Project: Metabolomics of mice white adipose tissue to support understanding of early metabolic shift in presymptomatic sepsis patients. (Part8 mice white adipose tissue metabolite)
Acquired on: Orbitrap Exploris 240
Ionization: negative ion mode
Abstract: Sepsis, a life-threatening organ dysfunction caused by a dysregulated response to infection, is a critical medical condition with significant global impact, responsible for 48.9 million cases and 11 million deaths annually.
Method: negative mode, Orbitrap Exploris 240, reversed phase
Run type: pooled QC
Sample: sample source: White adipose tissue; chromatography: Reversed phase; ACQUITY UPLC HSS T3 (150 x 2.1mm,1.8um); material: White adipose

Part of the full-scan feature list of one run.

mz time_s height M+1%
215.869 3 6.1e4 -
511.792 4 1.1e5 -
100.933 4 1.1e5 -
495.791 4 3.7e4 -
612.719 4 3.4e4 -
496.790 4 3.1e4 -
116.929 4 9.7e4 -
657.717 4 3.9e4 -
349.867 5 1.1e5 -
312.861 5 3.4e4 -
143.952 5 3.2e4 -
229.937 5 3.1e4 -
420.790 6 4.8e4 -
566.722 6 4.2e4 -
421.796 6 4.2e4 -
475.759 7 3.5e4 -
142.897 8 5.8e4 -
144.894 8 3.2e4 -
259.841 8 3.1e4 -
184.957 9 1.0e5 -
562.728 9 6.5e4 -
93.947 9 3.2e4 -
100.904 10 1.3e5 -
198.803 10 6.5e4 -
330.887 10 1.3e5 16
103.931 10 1.0e5 -
161.885 10 4.8e4 -
419.795 12 5.2e4 -
100.905 12 1.9e5 -
196.805 14 4.6e4 -
242.801 14 3.2e4 -
180.879 14 3.2e4 -
232.764 15 1.5e5 -
138.860 15 7.6e4 -
270.866 15 6.1e4 -
345.868 15 5.5e4 -
255.770 15 4.1e4 -
159.887 15 7.2e4 -
169.945 15 3.8e4 -
154.947 17 1.8e5 -
